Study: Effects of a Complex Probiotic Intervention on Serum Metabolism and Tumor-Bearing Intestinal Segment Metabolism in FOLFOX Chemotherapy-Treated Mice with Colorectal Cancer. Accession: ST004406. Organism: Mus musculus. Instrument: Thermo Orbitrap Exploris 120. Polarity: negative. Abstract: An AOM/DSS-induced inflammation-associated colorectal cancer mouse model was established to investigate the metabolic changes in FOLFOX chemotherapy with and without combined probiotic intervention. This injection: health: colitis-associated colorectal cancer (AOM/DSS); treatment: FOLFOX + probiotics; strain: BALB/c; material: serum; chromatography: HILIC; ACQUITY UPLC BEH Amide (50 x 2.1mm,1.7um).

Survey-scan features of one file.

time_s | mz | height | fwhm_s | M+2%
12 | 640.365 | 2.7e7 | 2 | -
12 | 141.016 | 2.9e6 | 3 | -
12 | 498.928 | 2.4e6 | 2 | -
13 | 98.949 | 3.5e7 | 3 | -
13 | 100.946 | 1.2e7 | 3 | -
13 | 489.276 | 4.7e6 | 3 | -
13 | 509.328 | 3.7e6 | 3 | -
13 | 353.825 | 2.6e6 | 3 | -
14 | 172.991 | 1.0e9 | 3 | 4
14 | 465.303 | 2.9e8 | 3 | -
14 | 505.334 | 3.7e7 | 3 | -
14 | 117.020 | 2.9e7 | 3 | -
14 | 479.318 | 2.3e7 | 2 | -
14 | 93.034 | 1.6e7 | 2 | -
14 | 187.006 | 1.5e7 | 3 | -
14 | 265.147 | 1.4e7 | 3 | -
14 | 493.334 | 1.1e7 | 2 | -
14 | 507.350 | 8.6e6 | 2 | -
14 | 477.302 | 8.0e6 | 3 | -
14 | 173.990 | 6.0e6 | 2 | -
14 | 293.178 | 5.3e6 | 3 | -
14 | 309.173 | 4.6e6 | 3 | -
14 | 325.183 | 1.1e8 | 3 | -
14 | 311.167 | 1.1e8 | 3 | 5
14 | 339.198 | 7.5e7 | 3 | -
14 | 187.041 | 1.1e7 | 3 | -
14 | 481.297 | 6.2e6 | 3 | -
15 | 672.072 | 3.8e7 | 2 | 17
15 | 297.152 | 3.0e7 | 3 | -
15 | 655.045 | 1.8e7 | 2 | -
15 | 446.992 | 1.4e7 | 3 | -
15 | 442.037 | 8.3e6 | 2 | -
15 | 80.965 | 8.0e6 | 3 | -
15 | 638.019 | 6.5e6 | 2 | -
15 | 700.103 | 3.4e6 | 2 | -
15 | 345.054 | 3.1e6 | 3 | -
15 | 126.904 | 2.9e6 | 3 | -
15 | 693.002 | 2.4e6 | 2 | -
15 | 233.011 | 2.2e6 | 3 | -
16 | 212.001 | 7.1e9 | 3 | 4
16 | 425.010 | 4.1e7 | 3 | 7
16 | 574.449 | 3.2e7 | 2 | -
16 | 303.052 | 2.9e7 | 3 | -
16 | 79.957 | 2.7e7 | 3 | -
16 | 291.958 | 2.0e7 | 3 | -
16 | 132.045 | 1.7e7 | 3 | -
16 | 79.955 | 1.5e7 | 3 | -
16 | 588.464 | 1.2e7 | 2 | -
16 | 462.966 | 1.1e7 | 4 | -
16 | 223.027 | 8.8e6 | 3 | -
16 | 302.055 | 7.4e6 | 3 | -
16 | 239.058 | 6.8e6 | 3 | -
16 | 281.131 | 5.5e6 | 2 | -
16 | 112.985 | 4.8e6 | 3 | -
16 | 165.040 | 4.6e6 | 3 | -
16 | 313.077 | 4.4e6 | 3 | -
16 | 653.298 | 7.2e7 | 3 | 6
16 | 205.159 | 1.6e7 | 3 | -
16 | 425.162 | 1.6e7 | 3 | -
16 | 470.068 | 1.4e7 | 3 | -
16 | 723.518 | 1.4e7 | 3 | -
16 | 498.099 | 1.3e7 | 3 | -
16 | 699.517 | 1.2e7 | 3 | -
16 | 866.307 | 1.2e7 | 3 | -
16 | 677.533 | 1.1e7 | 3 | -
16 | 725.532 | 1.1e7 | 3 | 29
16 | 602.444 | 1.1e7 | 3 | -
16 | 217.017 | 9.9e6 | 3 | -
16 | 701.533 | 8.6e6 | 3 | -
16 | 675.517 | 7.6e6 | 3 | -
16 | 679.547 | 4.2e6 | 3 | -
16 | 651.518 | 4.2e6 | 3 | -
16 | 400.032 | 3.4e6 | 3 | -
16 | 771.517 | 2.5e6 | 4 | -
16 | 203.001 | 2.5e6 | 4 | -
16 | 188.986 | 2.2e6 | 5 | -
17 | 604.459 | 1.2e8 | 3 | -
17 | 158.060 | 1.9e7 | 3 | -
17 | 427.178 | 9.4e6 | 4 | -
17 | 616.460 | 5.2e6 | 3 | -
18 | 429.193 | 1.2e7 | 2 | -
18 | 327.232 | 1.9e9 | 2 | -
18 | 303.232 | 5.4e8 | 2 | -
18 | 282.251 | 3.5e8 | 7 | -
18 | 561.487 | 1.2e8 | 2 | -
18 | 563.502 | 1.1e8 | 2 | -
18 | 129.055 | 7.2e7 | 3 | -
18 | 537.487 | 5.2e7 | 2 | -
18 | 559.471 | 5.1e7 | 2 | -
18 | 535.471 | 4.2e7 | 3 | -
18 | 309.279 | 3.4e7 | 6 | -
18 | 293.175 | 2.8e7 | 2 | -
18 | 307.263 | 2.5e7 | 7 | -
18 | 533.455 | 8.8e6 | 3 | -
18 | 358.205 | 6.6e6 | 3 | -
18 | 297.279 | 6.3e6 | 2 | -
18 | 557.455 | 6.1e6 | 3 | -
18 | 311.295 | 5.7e6 | 3 | -
18 | 356.188 | 4.9e6 | 3 | -
19 | 816.572 | 6.4e7 | 3 | -
